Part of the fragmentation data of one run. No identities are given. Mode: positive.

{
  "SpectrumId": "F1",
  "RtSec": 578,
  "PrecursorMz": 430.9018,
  "peaks": [[226.952,1.00],[429.280,0.37],[90.977,0.34],[158.963,0.33],[429.318,0.18],[428.315,0.10],[304.977,0.08],[365.135,0.06],[165.095,0.06],[159.969,0.06]]
}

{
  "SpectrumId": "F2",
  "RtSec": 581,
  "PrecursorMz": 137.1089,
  "peaks": [[137.107,1.00],[122.083,0.15],[134.908,0.10],[81.033,0.06],[79.022,0.05]]
}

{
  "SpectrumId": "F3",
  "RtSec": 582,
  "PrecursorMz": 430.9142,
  "peaks": [[226.951,1.00],[429.284,0.49],[90.977,0.45],[158.963,0.32],[428.299,0.17],[429.242,0.17],[383.964,0.10],[184.885,0.10],[191.015,0.10],[313.294,0.09]]
}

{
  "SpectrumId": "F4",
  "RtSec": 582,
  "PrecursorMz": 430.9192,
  "peaks": [[226.951,1.00],[429.287,0.77],[429.319,0.37],[158.964,0.35],[90.978,0.35],[428.304,0.17],[429.223,0.15],[111.115,0.10],[149.105,0.10],[105.003,0.10]]
}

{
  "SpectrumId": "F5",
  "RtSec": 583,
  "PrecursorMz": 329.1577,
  "peaks": [[329.156,1.00],[90.975,0.20],[207.121,0.20],[327.183,0.14],[327.139,0.11],[191.020,0.10],[104.010,0.10],[262.973,0.10],[193.071,0.09],[158.972,0.09]]
}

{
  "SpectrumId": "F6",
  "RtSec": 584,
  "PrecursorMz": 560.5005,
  "peaks": [[560.498,1.00],[515.331,0.08],[226.947,0.06],[557.376,0.05],[87.978,0.05],[111.109,0.04],[158.967,0.04],[557.339,0.04],[557.292,0.04],[326.884,0.03]]
}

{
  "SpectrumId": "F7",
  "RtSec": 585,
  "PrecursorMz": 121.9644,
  "peaks": [[121.963,1.00],[105.047,0.11],[80.047,0.10],[83.060,0.08]]
}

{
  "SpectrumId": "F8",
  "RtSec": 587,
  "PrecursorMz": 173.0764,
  "peaks": [[173.079,1.00],[130.070,0.18],[158.155,0.14],[87.975,0.10],[150.067,0.08]]
}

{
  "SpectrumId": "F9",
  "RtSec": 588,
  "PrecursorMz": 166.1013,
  "peaks": [[166.098,1.00],[124.088,0.79],[125.089,0.07],[125.074,0.06],[148.087,0.06],[84.044,0.05],[83.060,0.05],[107.058,0.03]]
}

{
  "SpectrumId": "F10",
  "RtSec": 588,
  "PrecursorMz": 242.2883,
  "peaks": [[87.980,1.00],[86.103,0.70],[90.980,0.65],[187.113,0.63],[89.986,0.56],[213.138,0.53],[109.099,0.51],[122.998,0.49],[172.981,0.49],[175.030,0.47]]
}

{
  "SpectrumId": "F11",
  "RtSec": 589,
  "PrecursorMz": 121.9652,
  "peaks": [[121.966,1.00],[103.954,0.11],[95.059,0.09]]
}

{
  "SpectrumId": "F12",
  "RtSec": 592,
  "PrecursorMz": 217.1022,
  "peaks": [[217.104,1.00],[80.947,0.17],[90.978,0.13],[82.942,0.06],[147.097,0.05],[148.934,0.05],[201.131,0.05],[173.986,0.04],[108.054,0.04],[176.108,0.04]]
}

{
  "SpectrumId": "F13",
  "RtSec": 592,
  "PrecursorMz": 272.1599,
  "peaks": [[230.138,1.00],[135.004,0.24],[231.127,0.20],[270.271,0.18],[148.086,0.17],[213.088,0.17],[270.193,0.17],[202.988,0.15],[134.076,0.13],[254.029,0.12]]
}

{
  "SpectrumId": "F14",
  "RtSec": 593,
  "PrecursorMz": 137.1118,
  "peaks": [[121.089,1.00],[95.056,0.73]]
}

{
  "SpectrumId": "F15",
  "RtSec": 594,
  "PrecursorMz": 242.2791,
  "peaks": [[107.966,1.00],[90.977,0.72],[184.983,0.52],[213.984,0.45],[187.118,0.43],[113.128,0.41],[172.979,0.41],[195.977,0.41],[201.064,0.41],[87.970,0.33]]
}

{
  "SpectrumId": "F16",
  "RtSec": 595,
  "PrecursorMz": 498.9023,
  "peaks": [[226.956,1.00],[158.966,0.34],[497.237,0.25],[457.279,0.23],[97.069,0.17],[496.828,0.16],[90.977,0.15],[195.975,0.13],[496.327,0.12],[197.075,0.12]]
}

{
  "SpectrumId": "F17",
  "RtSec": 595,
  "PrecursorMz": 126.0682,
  "peaks": [[126.065,1.00],[124.090,0.14],[83.065,0.11],[119.027,0.11],[84.000,0.09],[110.084,0.09],[85.041,0.08],[86.047,0.08],[84.053,0.07],[89.089,0.05]]
}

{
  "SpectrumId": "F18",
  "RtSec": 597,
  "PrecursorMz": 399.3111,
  "peaks": [[399.312,1.00],[397.194,0.11],[233.024,0.10],[123.041,0.09],[234.011,0.08],[158.963,0.07],[170.037,0.06],[339.168,0.06],[375.230,0.06],[125.014,0.06]]
}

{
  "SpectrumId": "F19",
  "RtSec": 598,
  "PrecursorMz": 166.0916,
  "peaks": [[124.087,1.00],[148.089,0.07]]
}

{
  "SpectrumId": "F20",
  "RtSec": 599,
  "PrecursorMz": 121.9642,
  "peaks": [[121.967,1.00],[108.064,0.06],[80.937,0.06],[119.060,0.06]]
}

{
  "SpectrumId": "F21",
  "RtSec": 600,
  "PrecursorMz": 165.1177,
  "peaks": [[124.088,1.00],[148.091,0.11],[125.086,0.08]]
}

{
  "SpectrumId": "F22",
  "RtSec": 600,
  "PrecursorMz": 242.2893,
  "peaks": [[85.100,1.00],[139.909,0.52],[227.129,0.46],[173.993,0.41],[195.936,0.41],[201.142,0.34],[106.949,0.33],[126.028,0.33],[184.061,0.31],[195.968,0.31]]
}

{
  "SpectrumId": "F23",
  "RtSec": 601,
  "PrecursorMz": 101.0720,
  "peaks": [[101.071,1.00],[83.086,0.06],[98.006,0.02],[84.086,0.02]]
}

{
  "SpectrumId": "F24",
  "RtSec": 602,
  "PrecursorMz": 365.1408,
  "peaks": [[365.137,1.00],[90.978,0.18],[226.953,0.14],[158.962,0.13],[363.177,0.05],[226.905,0.04],[363.215,0.04],[259.101,0.03],[227.947,0.03],[231.063,0.03]]
}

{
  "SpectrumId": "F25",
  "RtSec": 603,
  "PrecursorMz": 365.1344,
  "peaks": [[365.138,1.00],[90.977,0.37],[158.961,0.14],[226.951,0.08],[228.957,0.05],[179.070,0.05],[147.976,0.04],[128.943,0.04],[211.039,0.04],[280.146,0.04]]
}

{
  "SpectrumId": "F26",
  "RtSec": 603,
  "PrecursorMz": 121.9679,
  "peaks": [[122.097,1.00],[121.966,0.79],[122.066,0.07]]
}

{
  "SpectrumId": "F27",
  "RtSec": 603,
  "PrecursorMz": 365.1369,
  "peaks": [[365.137,1.00],[226.951,0.25],[90.977,0.22],[158.965,0.21],[184.889,0.06],[363.226,0.05],[192.102,0.04],[250.072,0.04],[257.144,0.04],[237.110,0.04]]
}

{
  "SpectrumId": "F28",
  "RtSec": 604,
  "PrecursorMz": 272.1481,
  "peaks": [[230.138,1.00],[148.086,0.68],[270.280,0.64],[231.124,0.25],[132.056,0.23],[203.067,0.22],[229.086,0.22],[207.026,0.22],[231.945,0.20],[95.044,0.20]]
}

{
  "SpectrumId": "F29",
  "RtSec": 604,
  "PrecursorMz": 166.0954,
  "peaks": [[166.098,1.00],[124.087,0.94],[148.089,0.07],[107.062,0.05],[149.079,0.04]]
}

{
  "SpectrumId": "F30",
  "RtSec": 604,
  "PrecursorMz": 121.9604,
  "peaks": [[97.949,1.00],[82.065,0.70],[83.061,0.63]]
}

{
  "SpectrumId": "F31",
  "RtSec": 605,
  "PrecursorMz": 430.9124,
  "peaks": [[226.952,1.00],[429.286,0.63],[158.964,0.36],[90.976,0.31],[428.308,0.26],[429.221,0.23],[163.001,0.18],[412.987,0.11],[429.182,0.11],[247.080,0.09]]
}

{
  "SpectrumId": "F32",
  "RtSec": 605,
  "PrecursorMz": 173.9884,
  "peaks": [[136.077,1.00],[172.091,1.00],[159.091,0.96],[160.100,0.89],[132.080,0.71],[87.977,0.64],[135.059,0.64],[107.968,0.61]]
}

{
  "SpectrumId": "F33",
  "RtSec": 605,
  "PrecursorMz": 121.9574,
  "peaks": [[108.002,1.00]]
}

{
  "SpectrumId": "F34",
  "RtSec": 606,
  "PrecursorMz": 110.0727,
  "peaks": [[110.071,1.00],[82.938,0.07]]
}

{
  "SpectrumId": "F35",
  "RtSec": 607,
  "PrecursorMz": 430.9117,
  "peaks": [[226.952,1.00],[429.287,0.36],[90.978,0.18],[428.307,0.11],[158.966,0.09],[227.962,0.07],[184.890,0.06],[294.967,0.06],[363.006,0.05],[190.021,0.05]]
}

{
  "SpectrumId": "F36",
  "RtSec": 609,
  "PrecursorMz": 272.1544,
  "peaks": [[272.152,1.00],[270.278,0.30],[230.141,0.20],[124.085,0.08],[237.142,0.08],[143.064,0.08],[113.058,0.08],[255.172,0.08],[149.073,0.08],[148.088,0.07]]
}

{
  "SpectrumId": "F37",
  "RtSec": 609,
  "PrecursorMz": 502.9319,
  "peaks": [[501.327,1.00],[457.278,0.82],[387.206,0.72],[501.258,0.72],[101.070,0.65],[233.021,0.65],[357.195,0.65],[118.970,0.60],[461.024,0.60],[132.985,0.56]]
}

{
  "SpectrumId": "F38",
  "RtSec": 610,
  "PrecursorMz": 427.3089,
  "peaks": [[226.953,1.00],[90.982,0.62],[425.215,0.56],[358.989,0.29],[216.002,0.22],[179.108,0.21],[97.064,0.20],[148.984,0.20],[401.138,0.19],[425.485,0.19]]
}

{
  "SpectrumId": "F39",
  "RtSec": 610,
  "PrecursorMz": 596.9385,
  "peaks": [[504.926,1.00],[226.951,0.40],[368.954,0.29],[362.926,0.28],[195.975,0.23],[263.960,0.22],[331.949,0.15],[595.353,0.13],[237.110,0.11],[177.112,0.10]]
}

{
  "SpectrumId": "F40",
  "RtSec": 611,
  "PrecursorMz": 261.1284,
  "peaks": [[261.131,1.00],[126.029,0.54],[90.976,0.30],[92.973,0.08],[254.804,0.07],[175.034,0.06],[205.139,0.06],[128.116,0.06],[165.088,0.06],[191.095,0.05]]
}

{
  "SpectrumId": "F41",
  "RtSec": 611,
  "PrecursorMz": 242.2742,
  "peaks": [[195.972,1.00],[185.083,0.43],[147.095,0.41],[160.084,0.40],[173.021,0.37],[216.151,0.37],[142.121,0.36],[107.970,0.33],[173.989,0.30],[95.058,0.29]]
}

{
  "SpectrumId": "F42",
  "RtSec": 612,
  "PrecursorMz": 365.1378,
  "peaks": [[365.137,1.00],[90.977,0.35],[226.954,0.30],[158.969,0.13],[363.187,0.07],[363.272,0.07],[227.956,0.05],[209.081,0.04],[159.959,0.04],[241.125,0.04]]
}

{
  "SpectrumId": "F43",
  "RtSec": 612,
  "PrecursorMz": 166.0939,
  "peaks": [[166.098,1.00],[124.087,0.77],[125.074,0.10],[148.086,0.05],[81.045,0.03],[97.079,0.03]]
}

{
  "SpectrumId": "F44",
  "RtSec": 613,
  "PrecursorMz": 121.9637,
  "peaks": [[121.968,1.00],[120.082,0.05],[82.069,0.04],[93.048,0.04]]
}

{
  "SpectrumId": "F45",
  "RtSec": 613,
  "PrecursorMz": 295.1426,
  "peaks": [[90.977,1.00],[158.963,0.44],[226.956,0.38],[227.961,0.07],[279.165,0.05],[293.133,0.05],[226.148,0.05],[91.977,0.05],[111.046,0.05],[81.069,0.04]]
}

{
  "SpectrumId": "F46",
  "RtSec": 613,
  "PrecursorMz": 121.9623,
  "peaks": [[122.098,1.00],[121.966,0.74],[121.075,0.19]]
}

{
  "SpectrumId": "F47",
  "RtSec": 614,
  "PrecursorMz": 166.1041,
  "peaks": [[124.087,1.00],[148.087,0.09],[125.068,0.08],[84.045,0.07],[125.088,0.06]]
}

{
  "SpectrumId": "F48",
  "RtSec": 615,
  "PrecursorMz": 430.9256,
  "peaks": [[226.952,1.00],[429.282,0.57],[90.977,0.30],[158.963,0.24],[428.303,0.16],[429.199,0.12],[223.093,0.08],[325.145,0.08],[125.057,0.07],[367.030,0.07]]
}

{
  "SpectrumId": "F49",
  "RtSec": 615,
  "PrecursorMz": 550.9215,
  "peaks": [[87.045,1.00],[298.349,0.92],[549.362,0.63],[226.951,0.53],[369.008,0.53],[296.329,0.50],[243.946,0.47],[137.052,0.46],[298.308,0.44],[548.418,0.44]]
}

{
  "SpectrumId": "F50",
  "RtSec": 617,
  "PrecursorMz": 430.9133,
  "peaks": [[226.951,1.00],[429.287,0.44],[90.977,0.29],[158.963,0.29],[428.303,0.14],[429.223,0.09],[158.937,0.07],[227.953,0.07],[161.076,0.06],[283.091,0.06]]
}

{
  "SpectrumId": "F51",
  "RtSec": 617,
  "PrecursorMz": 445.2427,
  "peaks": [[445.241,1.00],[443.332,0.74],[263.955,0.19],[259.039,0.11],[399.253,0.09],[331.945,0.09],[213.986,0.09],[233.024,0.06],[333.115,0.06],[376.996,0.06]]
}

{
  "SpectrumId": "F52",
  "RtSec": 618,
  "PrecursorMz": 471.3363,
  "peaks": [[471.330,1.00],[469.255,0.09],[469.223,0.08],[87.980,0.08],[259.001,0.07],[270.983,0.07],[469.349,0.07],[105.004,0.07],[187.117,0.06],[147.005,0.06]]
}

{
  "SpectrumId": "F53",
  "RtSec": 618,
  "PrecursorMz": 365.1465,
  "peaks": [[90.977,1.00],[158.964,0.79],[226.948,0.71],[237.115,0.18],[363.216,0.18],[205.093,0.15],[195.972,0.14],[227.953,0.13],[363.148,0.12],[104.009,0.11]]
}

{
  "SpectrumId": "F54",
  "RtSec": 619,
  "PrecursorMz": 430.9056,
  "peaks": [[226.951,1.00],[429.278,0.51],[158.964,0.37],[90.977,0.30],[428.297,0.17],[226.894,0.11],[101.073,0.10],[317.878,0.07],[229.045,0.06],[294.962,0.06]]
}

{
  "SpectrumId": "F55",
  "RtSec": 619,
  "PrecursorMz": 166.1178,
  "peaks": [[124.087,1.00],[125.071,0.14],[151.011,0.07],[83.062,0.06],[148.088,0.06]]
}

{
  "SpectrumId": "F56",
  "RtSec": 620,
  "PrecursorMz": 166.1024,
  "peaks": [[124.087,1.00],[84.043,0.06],[125.076,0.05],[148.086,0.04]]
}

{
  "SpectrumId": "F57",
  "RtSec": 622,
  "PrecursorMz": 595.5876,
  "peaks": [[504.934,1.00],[368.954,0.69],[226.949,0.43],[386.963,0.33],[505.920,0.32],[195.971,0.26],[260.959,0.25],[235.961,0.20],[300.948,0.19],[593.328,0.19]]
}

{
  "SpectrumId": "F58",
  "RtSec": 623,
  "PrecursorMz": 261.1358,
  "peaks": [[90.975,1.00],[126.029,0.51],[158.966,0.51],[195.953,0.40],[122.058,0.38],[106.008,0.31],[165.088,0.30],[150.119,0.24],[220.081,0.23],[125.031,0.21]]
}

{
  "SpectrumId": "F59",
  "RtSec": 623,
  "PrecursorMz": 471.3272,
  "peaks": [[471.334,1.00],[123.040,0.11],[337.112,0.09],[469.312,0.09],[96.932,0.08],[233.007,0.07],[170.030,0.07],[469.352,0.07],[90.973,0.06],[429.001,0.06]]
}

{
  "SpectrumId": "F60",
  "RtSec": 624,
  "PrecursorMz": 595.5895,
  "peaks": [[504.926,1.00],[195.971,0.59],[226.952,0.34],[368.958,0.23],[300.951,0.20],[235.963,0.20],[505.931,0.19],[592.369,0.18],[263.961,0.12],[368.923,0.11]]
}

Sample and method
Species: Homo sapiens
MS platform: impact
Study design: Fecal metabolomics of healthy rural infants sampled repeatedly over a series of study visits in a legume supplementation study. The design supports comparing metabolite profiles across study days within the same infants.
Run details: clinical group: healthy; material: feces; time: day 18; method: C18 reverse phase, ESI positive, Maxis Impact HD; extract: ethanol-water (9:1)
Data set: Malawi Legume Study
MassIVE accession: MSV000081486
